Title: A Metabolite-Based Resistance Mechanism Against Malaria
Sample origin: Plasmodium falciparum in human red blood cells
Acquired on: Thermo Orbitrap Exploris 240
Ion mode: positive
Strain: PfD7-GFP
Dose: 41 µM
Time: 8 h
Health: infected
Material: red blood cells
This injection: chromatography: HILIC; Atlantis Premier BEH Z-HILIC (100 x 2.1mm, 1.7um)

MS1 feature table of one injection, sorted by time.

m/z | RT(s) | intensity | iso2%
798.3677 | 809 | 5.5e4 | -
86.0961 | 810 | 1.5e5 | -
103.1227 | 810 | 1.1e5 | -
846.6085 | 811 | 1.0e5 | -
844.3862 | 811 | 8.5e4 | -
838.7190 | 811 | 5.4e4 | -
205.1177 | 812 | 1.9e5 | -
262.1391 | 812 | 1.2e5 | -
757.6016 | 812 | 7.8e4 | -
842.4971 | 812 | 6.5e4 | -
262.9063 | 812 | 5.8e4 | -
375.3210 | 813 | 1.8e5 | -
364.0645 | 813 | 1.2e5 | -
241.0306 | 814 | 2.5e5 | -
249.0447 | 814 | 1.6e5 | -
796.2088 | 814 | 8.1e4 | -
797.5799 | 814 | 7.2e4 | -
842.7773 | 814 | 7.1e4 | -
891.9978 | 814 | 6.8e4 | -
233.1854 | 814 | 6.3e4 | -
349.2073 | 815 | 1.3e5 | -
850.3351 | 815 | 5.8e4 | -
846.9424 | 815 | 8.7e4 | -
794.5769 | 815 | 5.9e4 | -
759.4505 | 816 | 1.1e5 | -
74.0974 | 816 | 8.9e4 | -
759.3018 | 816 | 8.1e4 | -
888.3494 | 816 | 5.6e4 | -
118.0860 | 817 | 5.1e5 | -
892.1744 | 817 | 8.1e4 | -
893.2350 | 817 | 6.5e4 | -
839.6069 | 817 | 6.1e4 | -
840.1643 | 817 | 5.5e4 | -
850.2811 | 818 | 1.1e5 | -
261.0365 | 818 | 8.4e4 | -
893.4119 | 818 | 8.0e4 | -
798.4215 | 818 | 6.2e4 | -
846.6651 | 819 | 1.1e5 | -
243.0260 | 819 | 9.4e4 | -
888.2898 | 819 | 5.9e4 | -
159.1489 | 819 | 5.6e4 | -
838.8871 | 820 | 9.7e4 | -
802.2081 | 820 | 6.8e4 | -
844.6073 | 820 | 6.2e4 | -
802.3136 | 820 | 5.7e4 | -
799.3160 | 821 | 1.3e5 | -
798.2100 | 821 | 7.3e4 | -
795.4192 | 821 | 6.7e4 | -
759.7020 | 821 | 6.0e4 | -
156.1491 | 821 | 5.8e4 | -
374.3005 | 822 | 1.1e5 | -
841.8329 | 822 | 7.0e4 | -
857.1660 | 822 | 5.8e4 | -
843.8332 | 823 | 1.2e5 | -
842.3874 | 823 | 1.2e5 | -
887.9974 | 823 | 7.7e4 | -
366.9971 | 823 | 6.5e4 | -
796.6312 | 823 | 5.7e4 | -
891.3523 | 823 | 5.5e4 | -
844.4970 | 823 | 5.5e4 | -
843.9995 | 824 | 1.2e5 | -
133.0930 | 824 | 1.2e5 | -
721.4304 | 824 | 9.1e4 | -
887.9345 | 824 | 5.8e4 | -
186.0772 | 824 | 5.5e4 | -
889.7039 | 825 | 1.3e5 | -
373.0140 | 825 | 1.2e5 | -
892.0563 | 825 | 1.2e5 | -
889.9969 | 825 | 9.5e4 | -
155.0787 | 825 | 8.6e4 | -
757.6010 | 825 | 7.8e4 | -
840.6666 | 825 | 7.2e4 | -
174.1597 | 825 | 7.2e4 | -
758.9511 | 825 | 5.6e4 | -
129.1383 | 826 | 3.5e5 | -
843.5547 | 826 | 1.7e5 | -
759.3506 | 826 | 1.6e5 | -
134.0939 | 826 | 1.4e5 | -
892.9976 | 826 | 1.2e5 | -
893.2928 | 826 | 1.1e5 | -
275.0374 | 826 | 9.8e4 | -
892.4699 | 826 | 8.8e4 | -
794.0497 | 826 | 8.3e4 | -
401.1100 | 826 | 6.8e4 | -
888.9394 | 826 | 6.7e4 | -
203.2226 | 827 | 1.8e5 | -
147.1619 | 827 | 1.8e5 | -
357.2159 | 827 | 1.7e5 | -
138.1136 | 827 | 1.7e5 | -
893.1161 | 827 | 1.6e5 | -
483.1218 | 827 | 1.5e5 | -
385.1451 | 827 | 1.3e5 | -
265.1865 | 827 | 1.2e5 | -
112.1118 | 827 | 1.1e5 | -
796.0520 | 827 | 1.1e5 | -
688.5477 | 827 | 8.8e4 | -
779.6992 | 827 | 8.7e4 | -
316.1626 | 827 | 8.6e4 | -
837.7740 | 827 | 8.0e4 | -
75.0928 | 827 | 7.3e4 | -
836.9395 | 827 | 6.9e4 | -
177.0606 | 827 | 6.0e4 | -
857.6680 | 827 | 6.0e4 | -
603.0805 | 827 | 5.5e4 | -
846.8870 | 828 | 1.0e5 | -
852.4714 | 828 | 9.7e4 | -
846.6084 | 828 | 9.5e4 | -
723.2396 | 828 | 7.8e4 | -
848.9970 | 828 | 7.6e4 | -
222.0287 | 828 | 5.4e4 | -
799.0520 | 828 | 1.3e5 | -
850.3355 | 828 | 1.2e5 | -
799.5797 | 828 | 9.6e4 | -
889.6461 | 828 | 9.1e4 | -
757.7012 | 828 | 8.5e4 | -
799.6330 | 828 | 8.1e4 | -
891.5846 | 828 | 7.8e4 | -
721.0962 | 828 | 5.6e4 | -
121.0871 | 828 | 5.5e4 | -
840.4427 | 829 | 2.0e5 | -
759.5512 | 829 | 1.2e5 | -
842.2203 | 829 | 9.3e4 | -
837.8879 | 829 | 6.0e4 | -
779.3337 | 829 | 5.4e4 | -
891.7056 | 830 | 5.4e4 | -
779.4250 | 831 | 7.6e4 | -
894.3497 | 831 | 6.7e4 | -
837.8303 | 831 | 5.5e4 | -
842.6102 | 834 | 1.1e5 | -
843.9448 | 834 | 1.0e5 | -
888.1745 | 834 | 8.1e4 | -
844.6620 | 834 | 8.0e4 | -
892.4096 | 834 | 6.8e4 | -
275.9339 | 834 | 6.1e4 | -
798.9975 | 835 | 8.5e4 | -
797.8401 | 835 | 7.2e4 | -
846.9977 | 835 | 7.2e4 | -
206.0547 | 836 | 1.6e5 | -
347.1665 | 836 | 1.3e5 | -
757.6011 | 836 | 1.0e5 | -
796.2101 | 836 | 9.9e4 | -
837.1616 | 836 | 7.9e4 | -
894.5853 | 836 | 7.5e4 | -
882.5758 | 836 | 7.0e4 | -
844.4401 | 837 | 1.1e5 | -
889.5273 | 837 | 6.4e4 | -
793.9442 | 837 | 5.7e4 | -
335.1917 | 838 | 2.7e5 | -
842.0541 | 838 | 1.2e5 | -
797.9991 | 838 | 8.9e4 | -
890.1157 | 838 | 8.2e4 | -
796.0512 | 838 | 7.1e4 | -
887.8795 | 838 | 6.7e4 | -
858.2244 | 838 | 5.4e4 | -
846.7744 | 839 | 1.2e5 | -
838.7190 | 839 | 1.2e5 | -
837.9961 | 839 | 7.9e4 | -
837.9400 | 839 | 7.9e4 | -
796.5250 | 839 | 7.5e4 | -
893.4684 | 839 | 6.9e4 | -
887.9964 | 839 | 6.5e4 | -
889.3509 | 839 | 5.9e4 | -
890.2925 | 839 | 5.5e4 | -
840.1656 | 840 | 1.4e5 | -
842.8326 | 840 | 1.2e5 | -
850.2799 | 840 | 1.1e5 | -
850.4473 | 840 | 9.6e4 | -
805.5808 | 840 | 8.1e4 | -
779.6983 | 840 | 7.6e4 | -
802.3136 | 840 | 6.6e4 | -
849.1080 | 840 | 5.9e4 | -
756.5509 | 841 | 1.2e5 | -
374.3005 | 841 | 1.1e5 | -
779.5165 | 841 | 1.1e5 | -
798.2111 | 841 | 9.9e4 | -
757.6511 | 841 | 8.9e4 | -
838.1072 | 841 | 7.3e4 | -
309.1648 | 841 | 6.2e4 | -
846.5512 | 841 | 1.0e5 | -
890.0563 | 841 | 9.3e4 | -
469.0484 | 841 | 9.2e4 | -
891.9995 | 841 | 7.8e4 | -
844.0541 | 841 | 7.7e4 | -
688.4551 | 841 | 7.5e4 | -
842.0003 | 841 | 7.2e4 | -
842.8871 | 841 | 6.8e4 | -
891.4667 | 841 | 6.8e4 | -
857.1655 | 841 | 6.4e4 | -
346.0401 | 841 | 6.3e4 | -
838.5496 | 841 | 6.2e4 | -
885.5216 | 841 | 5.7e4 | -
324.0582 | 842 | 2.2e5 | -
840.5545 | 842 | 1.6e5 | -
846.8314 | 842 | 1.4e5 | -
721.3823 | 842 | 1.2e5 | -
794.7870 | 842 | 9.5e4 | -
842.9431 | 842 | 6.6e4 | -
723.3349 | 842 | 5.5e4 | -
375.3208 | 843 | 1.4e5 | -
889.4680 | 843 | 9.9e4 | -
798.0526 | 843 | 8.8e4 | -
800.0485 | 843 | 8.3e4 | -
794.2605 | 843 | 7.7e4 | -
893.6456 | 843 | 5.8e4 | -
845.8858 | 843 | 5.6e4 | -
756.5006 | 844 | 1.1e5 | -
794.9456 | 844 | 8.0e4 | -
756.9500 | 844 | 7.9e4 | -
805.7391 | 844 | 7.7e4 | -
797.8946 | 844 | 7.5e4 | -
798.1569 | 845 | 1.1e5 | -
893.9944 | 845 | 9.5e4 | -
796.4732 | 846 | 1.2e5 | -
846.4958 | 846 | 9.6e4 | -
887.4066 | 846 | 8.5e4 | -
840.7193 | 846 | 8.2e4 | -
721.4297 | 847 | 1.3e5 | -
839.4428 | 847 | 1.2e5 | -
896.7614 | 847 | 1.2e5 | -
779.4258 | 847 | 1.2e5 | -
798.9988 | 847 | 1.0e5 | -
896.1704 | 847 | 9.2e4 | -
898.6431 | 847 | 8.4e4 | -
795.9973 | 847 | 7.7e4 | -
794.5777 | 847 | 6.2e4 | -
794.1033 | 847 | 5.6e4 | -
805.6338 | 848 | 9.8e4 | -
840.1068 | 848 | 8.5e4 | -
838.3865 | 848 | 7.4e4 | -
890.2342 | 848 | 7.1e4 | -
793.8385 | 848 | 6.4e4 | -
892.5247 | 848 | 5.5e4 | -
608.0874 | 849 | 5.0e5 | -
798.5784 | 849 | 8.9e4 | -
204.0860 | 849 | 8.4e4 | -
800.1541 | 849 | 8.1e4 | -
849.1653 | 849 | 7.6e4 | -
838.4406 | 849 | 6.6e4 | -
779.6985 | 849 | 6.2e4 | -
798.3665 | 850 | 2.0e5 | -
630.0693 | 850 | 1.2e5 | -
893.8193 | 850 | 1.1e5 | -
839.6652 | 850 | 9.2e4 | -
843.9985 | 850 | 8.0e4 | -
625.1141 | 850 | 7.7e4 | -
802.2613 | 850 | 7.1e4 | -
888.3501 | 851 | 1.3e5 | -
896.7029 | 851 | 1.1e5 | -
779.6078 | 851 | 1.0e5 | -
888.8196 | 851 | 8.8e4 | -
797.6313 | 851 | 8.6e4 | -
842.9994 | 851 | 8.1e4 | -
850.5576 | 851 | 7.9e4 | -
291.1292 | 851 | 7.7e4 | -
795.2076 | 851 | 6.6e4 | -
758.3496 | 851 | 5.9e4 | -
757.0008 | 851 | 5.5e4 | -
800.4739 | 851 | 5.4e4 | -
846.9425 | 852 | 1.6e5 | -
723.2880 | 852 | 1.3e5 | -
837.0526 | 852 | 1.2e5 | -
842.3323 | 852 | 1.2e5 | -
839.0534 | 852 | 1.2e5 | -
759.1996 | 852 | 1.1e5 | -
888.5848 | 852 | 1.1e5 | -
794.1514 | 852 | 1.1e5 | -
843.2738 | 852 | 1.0e5 | -
837.9393 | 852 | 9.2e4 | -
319.1604 | 853 | 2.6e5 | -
888.0541 | 853 | 1.3e5 | -
848.8845 | 853 | 9.4e4 | -
891.3513 | 853 | 8.8e4 | -
885.7976 | 853 | 7.6e4 | -
885.2313 | 853 | 6.9e4 | -
795.3667 | 853 | 5.8e4 | -
842.7218 | 853 | 1.6e5 | -
843.3294 | 853 | 1.5e5 | -
838.0524 | 853 | 1.2e5 | -
794.8932 | 853 | 1.1e5 | -
462.1933 | 853 | 7.5e4 | -
798.9979 | 854 | 1.5e5 | -
892.1150 | 854 | 1.2e5 | -
892.9382 | 854 | 1.2e5 | -
844.2728 | 854 | 1.2e5 | -
756.4487 | 854 | 9.9e4 | -
841.9994 | 854 | 6.9e4 | -
896.8808 | 854 | 6.8e4 | -
837.4412 | 855 | 1.1e5 | -
798.9456 | 855 | 8.5e4 | -
142.9477 | 855 | 6.5e4 | -
797.4749 | 856 | 2.6e5 | -
841.8882 | 856 | 1.4e5 | -
441.1099 | 856 | 1.2e5 | -
888.9975 | 856 | 1.1e5 | -
891.6453 | 856 | 9.9e4 | -
838.6652 | 856 | 9.9e4 | -
795.4717 | 856 | 9.7e4 | -
796.0515 | 856 | 9.4e4 | -
721.5733 | 856 | 8.6e4 | -
794.5231 | 856 | 7.8e4 | -
892.4683 | 856 | 7.8e4 | -
799.8394 | 857 | 1.2e5 | -
841.9429 | 857 | 1.0e5 | -
794.0489 | 857 | 9.9e4 | -
794.6289 | 857 | 9.0e4 | -
882.4647 | 857 | 8.4e4 | -
800.3641 | 857 | 7.7e4 | -
887.2322 | 858 | 1.2e5 | -
837.3297 | 858 | 1.1e5 | -
887.5236 | 858 | 9.8e4 | -
799.7362 | 858 | 7.9e4 | -
844.7746 | 858 | 7.1e4 | -
845.9393 | 858 | 6.0e4 | -
842.3879 | 859 | 1.8e5 | -
891.5860 | 859 | 1.4e5 | -
798.8414 | 859 | 1.0e5 | -
857.1666 | 859 | 7.7e4 | -
759.0997 | 859 | 6.0e4 | -
721.0955 | 860 | 1.2e5 | -
887.2889 | 860 | 1.1e5 | -
799.8915 | 860 | 1.1e5 | -
844.6618 | 860 | 1.1e5 | -
885.4633 | 860 | 1.0e5 | -
886.5831 | 860 | 9.5e4 | -
810.7377 | 860 | 8.9e4 | -
838.2735 | 860 | 8.6e4 | -
849.9973 | 860 | 8.4e4 | -
841.8334 | 861 | 2.3e5 | -
844.8316 | 861 | 1.5e5 | -
840.7216 | 861 | 1.4e5 | -
838.1632 | 861 | 1.4e5 | -
839.5530 | 861 | 1.1e5 | -
840.1094 | 861 | 1.1e5 | -
688.5470 | 861 | 1.1e5 | -
846.9980 | 861 | 1.0e5 | -
795.6301 | 861 | 9.0e4 | -
798.6315 | 862 | 9.0e4 | -
839.4414 | 863 | 1.8e5 | -
793.9981 | 863 | 1.7e5 | -
797.8417 | 863 | 1.3e5 | -
855.7795 | 863 | 1.2e5 | -
894.4659 | 863 | 1.1e5 | -
797.6306 | 863 | 6.2e4 | -
144.9564 | 863 | 5.9e4 | -
723.3830 | 864 | 2.4e5 | -
847.0536 | 864 | 1.5e5 | -
805.7396 | 864 | 1.4e5 | -
896.3495 | 864 | 1.3e5 | -
892.7628 | 864 | 1.2e5 | -
839.6670 | 864 | 8.4e4 | -
892.9974 | 865 | 2.6e5 | -
687.0808 | 865 | 2.2e5 | -
857.5681 | 865 | 1.5e5 | -
261.0364 | 865 | 1.4e5 | -
894.4075 | 865 | 1.4e5 | -
857.3669 | 865 | 1.3e5 | -
718.0102 | 865 | 1.2e5 | -
840.0540 | 865 | 1.2e5 | -
896.7018 | 865 | 1.1e5 | -
480.2604 | 865 | 9.0e4 | -
804.1556 | 865 | 6.7e4 | -
896.5256 | 865 | 2.4e5 | -
890.3515 | 865 | 2.3e5 | -
74.0599 | 865 | 1.6e5 | -
896.4089 | 865 | 1.5e5 | -
857.7686 | 865 | 1.3e5 | -
885.6310 | 865 | 1.2e5 | -
591.3148 | 865 | 1.1e5 | -
794.1020 | 865 | 8.7e4 | -
779.3338 | 865 | 7.3e4 | -
779.4258 | 865 | 7.2e4 | -
754.4464 | 865 | 6.8e4 | -
858.3925 | 865 | 6.2e4 | -
758.6008 | 866 | 1.7e5 | -
846.6633 | 866 | 1.6e5 | -
887.3480 | 866 | 1.5e5 | -
759.1493 | 866 | 1.4e5 | -
839.2168 | 866 | 1.4e5 | -
794.2587 | 866 | 1.2e5 | -
887.9373 | 866 | 1.2e5 | -
839.9420 | 866 | 9.5e4 | -
805.4760 | 866 | 7.9e4 | -
112.0947 | 866 | 5.6e4 | -
896.5859 | 867 | 2.0e5 | -
796.3154 | 867 | 1.9e5 | -
756.3483 | 867 | 1.8e5 | -
891.8225 | 867 | 1.7e5 | -
891.2947 | 867 | 1.6e5 | -
893.5278 | 867 | 1.5e5 | -
234.1443 | 867 | 1.5e5 | -
721.5259 | 867 | 1.3e5 | -
891.4104 | 867 | 1.3e5 | -
758.4492 | 867 | 1.2e5 | -
723.2869 | 867 | 1.1e5 | -
839.4959 | 867 | 1.0e5 | -
843.1107 | 867 | 8.2e4 | -
756.9498 | 867 | 8.0e4 | -
802.2592 | 867 | 7.9e4 | -
800.4177 | 867 | 7.8e4 | -
754.2975 | 867 | 7.6e4 | -
